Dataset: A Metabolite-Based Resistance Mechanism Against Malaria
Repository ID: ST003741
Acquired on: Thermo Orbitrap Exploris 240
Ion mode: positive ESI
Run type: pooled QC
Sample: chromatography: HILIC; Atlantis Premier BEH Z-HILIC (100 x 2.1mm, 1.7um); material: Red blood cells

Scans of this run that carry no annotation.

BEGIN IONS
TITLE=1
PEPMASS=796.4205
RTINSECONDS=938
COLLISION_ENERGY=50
453.2116 77
553.3057 48
554.2850 54
654.3630 100
750.4387 60
767.4487 95
768.4507 58
END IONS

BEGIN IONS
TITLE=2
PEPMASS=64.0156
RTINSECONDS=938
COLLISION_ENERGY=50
40.7053 84
45.4004 83
45.4759 81
50.8482 82
53.6982 81
55.0479 88
55.5387 100
57.8095 81
59.3590 86
60.9904 80
END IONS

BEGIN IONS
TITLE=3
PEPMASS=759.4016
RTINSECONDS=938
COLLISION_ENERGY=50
425.7203 49
626.8390 55
647.8601 45
654.3583 100
757.2512 92
END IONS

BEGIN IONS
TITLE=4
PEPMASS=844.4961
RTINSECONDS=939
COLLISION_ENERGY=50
414.2342 58
457.2522 58
526.2808 69
654.3665 68
767.4456 100
772.9441 70
794.7487 70
END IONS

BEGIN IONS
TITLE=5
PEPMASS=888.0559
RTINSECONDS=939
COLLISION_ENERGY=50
1945.1581 92
2127.3552 100
2568.8806 90
END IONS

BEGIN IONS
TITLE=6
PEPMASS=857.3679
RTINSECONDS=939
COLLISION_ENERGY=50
488.2701 93
508.5857 85
551.2999 82
552.7735 84
568.6369 91
599.2499 88
685.2487 84
687.9927 84
803.5270 81
854.8162 100
END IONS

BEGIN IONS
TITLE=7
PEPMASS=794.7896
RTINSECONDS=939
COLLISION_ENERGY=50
768.8286 100
END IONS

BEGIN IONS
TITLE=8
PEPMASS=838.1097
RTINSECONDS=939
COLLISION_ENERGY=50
110.0714 100
129.1024 38
136.0754 33
350.3340 32
419.9129 34
END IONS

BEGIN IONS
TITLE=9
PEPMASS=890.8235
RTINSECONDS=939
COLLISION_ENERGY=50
467.1887 34
553.3121 45
637.3353 39
654.3569 93
655.3638 37
767.4410 100
768.4478 43
813.4294 27
820.4799 31
866.5054 48
END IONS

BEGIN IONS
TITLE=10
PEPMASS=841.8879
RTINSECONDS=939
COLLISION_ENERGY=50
467.1847 41
553.3077 46
637.3340 36
654.3546 100
749.4419 34
767.4437 75
768.4453 50
772.4263 34
795.4100 35
813.4187 33
END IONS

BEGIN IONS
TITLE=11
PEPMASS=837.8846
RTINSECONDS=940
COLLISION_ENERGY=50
107.7198 65
110.0714 92
228.4278 100
409.8068 62
END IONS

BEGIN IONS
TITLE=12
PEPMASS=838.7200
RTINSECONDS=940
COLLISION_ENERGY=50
110.0711 100
120.0809 51
129.1025 46
227.8781 17
END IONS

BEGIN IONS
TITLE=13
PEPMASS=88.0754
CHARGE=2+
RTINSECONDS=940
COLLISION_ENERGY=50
43.0179 12
47.1013 9
48.5143 8
70.0650 44
71.0489 9
82.7995 9
88.0757 100
160.4015 8
END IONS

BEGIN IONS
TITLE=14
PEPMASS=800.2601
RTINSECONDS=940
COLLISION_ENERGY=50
400.1560 100
439.7654 98
536.2576 93
654.7491 97
703.3901 93
END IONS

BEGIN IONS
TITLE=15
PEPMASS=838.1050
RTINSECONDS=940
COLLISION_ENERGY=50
110.0713 100
120.0813 44
129.1025 36
293.9888 25
378.4407 33
END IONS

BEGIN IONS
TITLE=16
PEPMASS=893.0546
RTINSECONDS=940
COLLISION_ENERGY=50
654.3587 89
767.4420 100
768.4555 86
828.9087 93
END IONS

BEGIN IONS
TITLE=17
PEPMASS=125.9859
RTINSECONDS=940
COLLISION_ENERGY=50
40.4857 38
51.9277 41
105.5687 40
108.0445 100
END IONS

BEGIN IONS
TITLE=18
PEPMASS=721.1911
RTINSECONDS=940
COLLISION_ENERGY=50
721.2936 100
802.4296 70
2434.2737 81
4577.0151 88
END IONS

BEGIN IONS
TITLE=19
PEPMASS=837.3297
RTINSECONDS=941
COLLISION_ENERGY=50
110.0712 100
110.1237 20
120.0809 43
129.1023 33
END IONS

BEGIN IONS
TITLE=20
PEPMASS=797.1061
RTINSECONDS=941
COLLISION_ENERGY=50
528.2444 38
553.3071 47
637.3339 35
654.3564 100
655.3607 36
693.3815 35
767.4365 94
768.4364 44
772.4183 35
791.2213 34
END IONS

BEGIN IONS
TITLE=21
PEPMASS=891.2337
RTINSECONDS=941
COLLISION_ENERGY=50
467.1867 31
553.3084 44
637.3379 35
654.3548 100
655.3605 37
767.4382 98
768.4486 48
772.4245 31
820.4869 41
866.5113 37
END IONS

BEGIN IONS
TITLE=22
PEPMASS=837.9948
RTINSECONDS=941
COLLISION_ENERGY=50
105.7301 36
110.0714 100
120.0809 54
144.7793 37
200.3639 35
228.4290 37
258.8069 35
END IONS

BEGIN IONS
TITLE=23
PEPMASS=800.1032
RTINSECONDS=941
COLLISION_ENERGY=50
800.4261 90
1154.6829 68
1591.8524 100
END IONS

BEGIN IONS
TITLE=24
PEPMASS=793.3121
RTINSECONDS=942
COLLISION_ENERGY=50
111.7437 100
113.3709 72
460.1623 81
END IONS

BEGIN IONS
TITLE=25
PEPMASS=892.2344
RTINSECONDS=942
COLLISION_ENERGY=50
553.3059 63
654.3511 100
813.7132 62
873.9279 73
END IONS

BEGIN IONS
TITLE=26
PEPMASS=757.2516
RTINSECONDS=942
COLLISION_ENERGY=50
467.1857 46
522.2792 48
553.3065 49
600.2979 40
654.3582 100
END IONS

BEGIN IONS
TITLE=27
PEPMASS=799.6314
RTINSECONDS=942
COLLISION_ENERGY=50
430.8240 54
453.5564 56
553.3114 59
654.3609 100
742.3516 52
786.0734 80
END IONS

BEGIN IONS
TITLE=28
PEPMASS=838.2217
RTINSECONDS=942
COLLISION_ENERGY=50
110.0714 100
115.4824 24
120.0805 33
129.1025 51
147.7159 22
368.5146 26
END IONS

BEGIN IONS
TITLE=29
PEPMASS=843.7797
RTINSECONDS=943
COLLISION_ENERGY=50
467.1895 55
553.3116 46
586.0968 38
607.3517 35
637.3355 49
654.3599 100
696.3636 42
733.3912 48
767.4471 54
820.4847 53
END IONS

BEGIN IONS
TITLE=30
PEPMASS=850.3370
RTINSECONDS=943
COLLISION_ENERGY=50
408.7137 75
654.3563 100
767.4492 95
777.9296 94
813.4031 85
END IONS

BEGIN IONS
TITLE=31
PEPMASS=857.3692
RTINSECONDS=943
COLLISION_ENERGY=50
593.2493 93
615.6455 100
END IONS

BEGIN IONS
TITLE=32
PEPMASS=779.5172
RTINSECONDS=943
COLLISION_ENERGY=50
792.3297 66
913.7090 100
3248.6294 84
END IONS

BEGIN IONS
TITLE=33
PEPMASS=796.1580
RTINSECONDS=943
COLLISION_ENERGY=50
538.3395 68
751.4344 100
767.4133 73
END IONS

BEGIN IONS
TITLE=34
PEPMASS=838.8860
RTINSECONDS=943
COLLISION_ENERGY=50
110.0710 100
120.0814 42
129.1025 38
136.0755 20
END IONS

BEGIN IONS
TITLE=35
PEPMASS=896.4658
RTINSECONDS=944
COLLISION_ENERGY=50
692.8769 32
866.3153 39
896.4681 100
END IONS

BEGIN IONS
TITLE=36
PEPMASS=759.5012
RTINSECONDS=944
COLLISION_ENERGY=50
654.3697 100
671.6294 87
END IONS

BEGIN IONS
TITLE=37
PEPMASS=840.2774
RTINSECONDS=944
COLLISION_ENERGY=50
541.3165 100
759.7766 88
END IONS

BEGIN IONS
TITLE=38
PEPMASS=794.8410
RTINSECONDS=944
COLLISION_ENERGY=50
94.7953 67
107.4445 67
110.0711 100
120.0817 71
134.9045 62
474.6202 68
END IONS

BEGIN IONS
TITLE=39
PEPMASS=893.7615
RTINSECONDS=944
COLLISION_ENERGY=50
654.3569 100
695.2807 77
839.4344 70
866.5230 81
END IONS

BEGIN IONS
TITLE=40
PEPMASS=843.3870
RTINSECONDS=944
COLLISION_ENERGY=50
467.1873 52
485.6034 55
654.3613 100
767.4431 88
772.4290 65
END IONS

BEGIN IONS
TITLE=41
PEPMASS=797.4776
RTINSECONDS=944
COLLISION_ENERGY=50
467.1872 39
524.2522 29
538.2270 37
553.3099 44
654.3576 95
655.3703 37
749.4454 30
767.4338 100
768.4489 40
772.4205 35
END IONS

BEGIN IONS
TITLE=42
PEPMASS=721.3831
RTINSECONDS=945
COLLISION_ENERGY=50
439.1703 65
551.2967 52
553.3148 61
654.3557 66
718.0992 100
END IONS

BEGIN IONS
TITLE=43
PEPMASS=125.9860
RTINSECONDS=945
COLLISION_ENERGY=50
48.1221 47
51.6997 42
61.4158 45
84.9597 82
98.2812 44
108.0443 100
114.4336 43
121.1818 41
END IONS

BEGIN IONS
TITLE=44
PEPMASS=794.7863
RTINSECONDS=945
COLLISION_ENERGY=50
84.0810 42
105.8960 34
110.0714 100
204.9584 38
END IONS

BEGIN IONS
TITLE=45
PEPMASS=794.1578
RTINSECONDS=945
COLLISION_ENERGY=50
84.0808 56
86.0961 29
110.0714 100
124.9939 27
129.1026 34
246.2155 26
321.1851 34
640.6630 32
674.6930 29
683.9953 37
END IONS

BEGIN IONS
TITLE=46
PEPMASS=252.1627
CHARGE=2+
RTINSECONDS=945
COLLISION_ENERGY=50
84.0443 12
84.0806 100
100.0759 21
117.1023 29
133.6151 9
169.0972 11
183.1497 11
228.1700 8
228.4212 10
375.2279 13
END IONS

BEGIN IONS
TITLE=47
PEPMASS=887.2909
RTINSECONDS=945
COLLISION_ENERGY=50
418.5003 97
432.4012 100
470.8383 100
524.2741 85
END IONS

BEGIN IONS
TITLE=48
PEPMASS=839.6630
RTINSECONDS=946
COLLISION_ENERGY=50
110.0714 100
120.0808 34
129.1024 28
131.0077 10
END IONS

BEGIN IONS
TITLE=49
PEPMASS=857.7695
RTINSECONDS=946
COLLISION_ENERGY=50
780.4153 100
809.9689 73
END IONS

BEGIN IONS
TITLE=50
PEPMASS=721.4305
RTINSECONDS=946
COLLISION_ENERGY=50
721.0460 100
771.6706 52
1664.1790 63
END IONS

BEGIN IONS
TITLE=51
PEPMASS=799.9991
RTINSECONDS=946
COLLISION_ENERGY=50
450.8157 100
572.7602 98
668.3429 96
END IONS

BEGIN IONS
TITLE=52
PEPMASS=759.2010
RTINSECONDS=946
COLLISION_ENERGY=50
554.2880 72
654.3602 100
END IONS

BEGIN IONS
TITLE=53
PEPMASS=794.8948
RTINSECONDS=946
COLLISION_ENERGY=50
83.9852 34
84.0809 64
86.0960 50
110.0715 100
114.8738 37
491.3954 38
556.1429 39
END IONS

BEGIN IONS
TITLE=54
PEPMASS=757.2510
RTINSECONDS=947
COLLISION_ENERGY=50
470.2768 57
538.2258 84
553.3123 70
637.3374 70
654.3596 100
655.3640 81
693.3908 81
741.9231 83
749.4406 69
754.4000 100
END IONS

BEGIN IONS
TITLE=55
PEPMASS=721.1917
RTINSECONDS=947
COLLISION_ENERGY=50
827.4239 92
2366.2454 100
END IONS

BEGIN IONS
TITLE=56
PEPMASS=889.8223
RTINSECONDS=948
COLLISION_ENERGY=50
654.3641 100
767.4540 71
820.4754 47
END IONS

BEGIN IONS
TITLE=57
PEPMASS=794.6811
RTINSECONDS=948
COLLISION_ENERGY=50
84.0808 49
86.0962 31
110.0713 100
125.8982 32
544.5591 29
END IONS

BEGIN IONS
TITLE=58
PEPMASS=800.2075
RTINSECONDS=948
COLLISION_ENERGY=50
445.2085 38
554.3139 45
800.2158 100
END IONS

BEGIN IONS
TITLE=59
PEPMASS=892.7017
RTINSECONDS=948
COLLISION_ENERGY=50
768.4338 100
772.4227 76
807.4315 81
818.8924 63
845.4315 76
874.1644 73
890.7950 97
END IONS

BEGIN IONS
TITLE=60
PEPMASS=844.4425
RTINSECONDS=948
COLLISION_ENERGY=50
654.3601 100
767.4414 71
841.7252 67
END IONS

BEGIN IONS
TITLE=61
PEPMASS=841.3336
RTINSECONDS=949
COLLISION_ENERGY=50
467.1891 35
524.2499 28
553.3076 60
637.3284 31
654.3541 71
655.3594 35
767.4401 100
768.4462 41
772.4247 34
813.4219 28
END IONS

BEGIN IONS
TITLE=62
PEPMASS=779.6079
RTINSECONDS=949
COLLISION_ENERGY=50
458.3587 100
END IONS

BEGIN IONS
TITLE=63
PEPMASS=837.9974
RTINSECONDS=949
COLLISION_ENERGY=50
110.0714 100
120.0811 59
129.1019 42
266.2063 33
END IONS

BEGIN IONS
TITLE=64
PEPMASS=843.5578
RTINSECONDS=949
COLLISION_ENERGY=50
512.2943 38
553.3153 64
654.3611 100
671.5369 44
727.3867 41
733.8976 56
757.4470 46
767.4525 84
END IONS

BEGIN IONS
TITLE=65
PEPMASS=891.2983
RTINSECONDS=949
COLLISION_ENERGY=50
400.1620 28
553.3124 41
637.3274 29
654.3586 81
655.3621 40
767.4407 100
768.4438 43
772.4298 28
866.5088 34
867.5143 27
END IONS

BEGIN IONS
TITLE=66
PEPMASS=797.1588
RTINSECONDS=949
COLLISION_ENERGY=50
467.1888 40
553.3110 41
637.3329 44
654.3563 100
655.3586 35
656.3698 34
749.4439 46
767.4409 99
768.4467 45
772.4247 40
END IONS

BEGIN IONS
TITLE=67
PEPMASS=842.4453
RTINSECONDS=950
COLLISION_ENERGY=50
524.2464 70
594.3234 64
639.7603 73
654.3557 100
767.4387 82
END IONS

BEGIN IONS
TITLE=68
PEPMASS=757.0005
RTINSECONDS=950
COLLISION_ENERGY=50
467.1879 60
497.2142 40
553.3030 43
654.3573 100
655.3616 42
697.3390 35
742.1951 49
751.4103 69
END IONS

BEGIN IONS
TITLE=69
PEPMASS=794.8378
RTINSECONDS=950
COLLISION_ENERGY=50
84.0808 52
86.0965 33
91.0413 27
95.9289 27
110.0714 100
129.1023 31
END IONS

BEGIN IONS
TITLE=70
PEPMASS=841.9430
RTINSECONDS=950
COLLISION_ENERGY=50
467.1854 36
524.2477 29
553.3108 53
637.3367 43
654.3573 100
749.4382 30
750.4268 25
767.4407 70
768.4481 52
772.4268 34
END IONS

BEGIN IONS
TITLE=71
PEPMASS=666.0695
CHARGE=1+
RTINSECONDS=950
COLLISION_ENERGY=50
75.9674 72
128.9874 100
149.0244 76
318.0078 72
462.8048 71
623.3072 71
END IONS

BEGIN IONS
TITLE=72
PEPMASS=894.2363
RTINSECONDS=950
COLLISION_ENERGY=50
429.3717 74
593.3137 82
671.4082 73
733.3793 92
878.0758 100
END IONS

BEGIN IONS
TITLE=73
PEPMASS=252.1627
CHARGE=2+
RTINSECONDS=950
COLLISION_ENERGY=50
58.0651 12
84.0445 13
84.0807 100
100.0756 31
117.1020 30
129.1023 14
169.0973 13
228.1706 9
252.1642 8
375.2249 14
END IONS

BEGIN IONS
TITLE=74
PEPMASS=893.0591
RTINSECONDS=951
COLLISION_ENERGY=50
654.3520 59
742.4097 54
767.4461 100
768.4374 52
880.1837 76
END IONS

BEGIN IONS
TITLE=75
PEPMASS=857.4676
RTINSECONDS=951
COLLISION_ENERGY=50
524.0574 57
668.3721 67
701.6150 69
789.9786 66
854.5093 100
END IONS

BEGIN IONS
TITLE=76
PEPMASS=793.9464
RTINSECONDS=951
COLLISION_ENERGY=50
84.0807 61
86.0970 44
110.0713 100
120.0806 53
211.8945 45
305.6873 52
355.1600 38
401.0858 43
417.8723 43
END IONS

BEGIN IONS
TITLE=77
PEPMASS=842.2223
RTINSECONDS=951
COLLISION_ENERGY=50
504.2886 46
654.3558 99
655.3627 48
767.4481 100
END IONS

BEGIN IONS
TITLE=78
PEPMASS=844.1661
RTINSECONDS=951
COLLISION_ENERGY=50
436.3954 27
467.1879 35
654.3585 100
655.3599 34
767.4454 56
820.4691 38
END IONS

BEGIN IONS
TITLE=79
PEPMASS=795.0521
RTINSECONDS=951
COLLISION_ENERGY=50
110.0715 100
120.0812 60
END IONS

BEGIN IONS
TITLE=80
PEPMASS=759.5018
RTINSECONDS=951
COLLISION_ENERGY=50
708.3676 100
END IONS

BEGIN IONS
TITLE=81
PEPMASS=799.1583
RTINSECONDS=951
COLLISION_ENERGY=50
445.2115 56
456.7842 50
467.1850 58
654.3544 71
737.7401 54
767.4502 100
780.7284 54
END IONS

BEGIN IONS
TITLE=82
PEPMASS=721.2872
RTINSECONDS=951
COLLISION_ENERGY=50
512.7506 74
654.3698 100
657.0229 77
END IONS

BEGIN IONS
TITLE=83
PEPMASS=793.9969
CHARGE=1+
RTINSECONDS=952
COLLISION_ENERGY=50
84.0807 74
110.0714 100
206.8316 44
274.7537 41
END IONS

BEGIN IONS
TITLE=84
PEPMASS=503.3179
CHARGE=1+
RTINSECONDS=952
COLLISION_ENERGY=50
58.0652 49
94.0319 34
100.0757 72
117.1025 95
127.0866 33
169.0975 36
348.1952 33
375.2223 37
387.4432 31
503.3216 100
END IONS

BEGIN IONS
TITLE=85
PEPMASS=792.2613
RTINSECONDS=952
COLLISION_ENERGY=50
110.0715 100
116.9076 62
228.4128 71
END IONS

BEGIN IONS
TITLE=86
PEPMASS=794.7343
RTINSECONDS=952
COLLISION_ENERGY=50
84.0807 43
110.0715 100
113.0777 27
120.0809 47
END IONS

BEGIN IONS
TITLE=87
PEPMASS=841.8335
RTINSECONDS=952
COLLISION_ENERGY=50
467.1848 31
524.2486 43
554.2849 35
637.3379 40
654.3544 100
655.3641 50
767.4354 91
768.4506 35
772.4246 39
820.4762 31
END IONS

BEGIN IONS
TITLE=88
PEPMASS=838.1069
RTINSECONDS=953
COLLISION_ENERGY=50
110.0714 100
120.0810 31
219.0387 28
278.1022 25
347.2892 31
END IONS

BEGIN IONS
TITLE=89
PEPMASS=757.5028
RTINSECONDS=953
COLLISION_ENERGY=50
467.1920 85
524.2507 45
538.2250 71
546.2548 60
553.3082 90
620.8518 55
637.3302 63
654.3565 100
746.3561 52
END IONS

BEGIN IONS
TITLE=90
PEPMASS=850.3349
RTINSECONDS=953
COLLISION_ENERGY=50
466.7313 100
654.3572 96
767.4404 100
END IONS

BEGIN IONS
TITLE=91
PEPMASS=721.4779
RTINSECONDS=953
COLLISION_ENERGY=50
561.5030 100
END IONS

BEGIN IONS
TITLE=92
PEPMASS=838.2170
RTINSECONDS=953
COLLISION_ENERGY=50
110.0714 100
120.0816 34
134.0897 31
208.1795 34
405.7710 42
595.8168 34
END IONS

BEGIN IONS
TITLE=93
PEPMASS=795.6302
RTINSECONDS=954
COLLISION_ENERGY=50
84.0442 32
84.0804 62
86.0959 50
110.0714 100
129.1023 39
181.1597 28
275.0771 34
307.1979 33
END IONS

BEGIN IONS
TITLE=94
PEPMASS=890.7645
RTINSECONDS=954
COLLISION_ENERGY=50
466.2767 25
467.1886 27
553.3091 48
654.3569 100
655.3589 42
749.4448 33
767.4411 90
768.4470 46
820.4835 25
866.4990 40
END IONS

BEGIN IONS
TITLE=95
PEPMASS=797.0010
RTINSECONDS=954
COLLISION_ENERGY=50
467.1906 50
538.2249 37
553.3082 56
637.3304 29
654.3612 100
655.3637 45
749.4427 31
767.4409 78
768.4417 37
772.4291 33
END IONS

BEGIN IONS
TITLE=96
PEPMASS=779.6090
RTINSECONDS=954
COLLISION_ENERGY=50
488.2236 74
488.6226 75
726.4434 100
END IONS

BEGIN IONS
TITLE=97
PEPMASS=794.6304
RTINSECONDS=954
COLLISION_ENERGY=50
86.0962 51
110.0716 100
129.1025 54
248.0199 36
544.5425 38
END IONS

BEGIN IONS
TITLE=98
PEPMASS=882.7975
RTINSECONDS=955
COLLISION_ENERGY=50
574.2617 100
END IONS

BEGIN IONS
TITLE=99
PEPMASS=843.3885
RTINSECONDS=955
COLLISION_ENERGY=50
450.5442 40
562.9960 40
654.3601 100
767.4380 69
832.8804 43
END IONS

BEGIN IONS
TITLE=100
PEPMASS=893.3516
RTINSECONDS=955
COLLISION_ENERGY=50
538.2229 45
553.3102 72
556.5544 42
565.4550 40
654.3582 100
707.4130 47
767.4406 80
850.4821 47
END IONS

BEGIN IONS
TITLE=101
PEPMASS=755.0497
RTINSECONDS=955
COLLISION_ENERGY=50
122.8526 91
339.7093 100
372.1859 98
END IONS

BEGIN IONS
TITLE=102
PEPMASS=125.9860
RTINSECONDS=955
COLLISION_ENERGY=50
44.1658 60
54.3325 54
57.0047 52
94.4126 56
108.0444 100
END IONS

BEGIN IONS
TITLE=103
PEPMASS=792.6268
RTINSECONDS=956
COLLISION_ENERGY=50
113.0052 93
162.8302 96
258.1541 100
451.1401 97
END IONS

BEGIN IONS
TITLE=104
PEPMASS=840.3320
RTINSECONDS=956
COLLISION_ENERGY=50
553.3160 100
654.3671 88
767.4485 99
END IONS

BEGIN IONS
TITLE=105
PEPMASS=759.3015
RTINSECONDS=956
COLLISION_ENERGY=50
454.7606 57
553.3049 86
654.3549 92
756.3682 100
END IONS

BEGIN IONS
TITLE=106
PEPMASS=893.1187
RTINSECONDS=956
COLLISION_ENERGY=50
471.2650 45
553.3069 68
654.3615 93
767.4428 100
768.4490 70
784.4312 47
802.4591 50
820.4889 49
866.4962 65
END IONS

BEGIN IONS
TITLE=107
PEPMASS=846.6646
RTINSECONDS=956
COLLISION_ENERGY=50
528.2562 49
759.7452 53
845.1131 100
END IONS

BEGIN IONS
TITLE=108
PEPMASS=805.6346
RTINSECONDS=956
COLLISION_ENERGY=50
593.3284 100
596.3425 97
654.3615 95
END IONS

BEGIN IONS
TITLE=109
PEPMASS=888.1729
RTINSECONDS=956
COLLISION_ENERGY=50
103.8493 18
110.0711 100
120.0807 40
129.1029 58
END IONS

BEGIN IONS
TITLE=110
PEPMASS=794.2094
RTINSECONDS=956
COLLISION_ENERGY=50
84.0809 90
86.0964 100
110.0718 74
129.1032 86
256.0881 62
329.1592 78
443.1214 84
END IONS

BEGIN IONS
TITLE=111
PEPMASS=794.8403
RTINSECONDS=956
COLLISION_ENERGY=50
84.0804 63
110.0715 100
140.9935 63
268.8387 73
527.9056 73
737.7078 79
END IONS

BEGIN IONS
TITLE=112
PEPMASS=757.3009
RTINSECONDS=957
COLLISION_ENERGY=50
416.5829 42
654.3572 100
655.3493 43
754.1497 50
END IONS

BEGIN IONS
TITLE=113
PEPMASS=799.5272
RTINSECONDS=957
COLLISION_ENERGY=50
553.3148 54
596.3098 37
654.3621 100
656.3839 42
693.3788 48
728.9202 35
767.4455 85
771.4855 36
795.7510 51
END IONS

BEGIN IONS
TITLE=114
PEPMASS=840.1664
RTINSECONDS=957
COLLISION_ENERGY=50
429.2940 85
548.1313 100
END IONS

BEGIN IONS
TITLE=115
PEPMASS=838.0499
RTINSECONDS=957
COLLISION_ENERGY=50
110.0714 100
218.9924 28
598.8220 36
775.1356 31
END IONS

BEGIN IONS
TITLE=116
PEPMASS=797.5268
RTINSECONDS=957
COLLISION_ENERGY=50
425.2136 27
467.1902 38
553.3177 53
636.8475 27
637.3406 51
654.3594 100
655.3582 42
767.4375 88
768.4554 31
772.9318 31
END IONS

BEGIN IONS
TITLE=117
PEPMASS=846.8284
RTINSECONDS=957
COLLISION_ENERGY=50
556.7141 88
619.3335 100
END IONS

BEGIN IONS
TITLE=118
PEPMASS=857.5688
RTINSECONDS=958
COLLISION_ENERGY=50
613.5342 95
661.4073 93
789.9755 100
END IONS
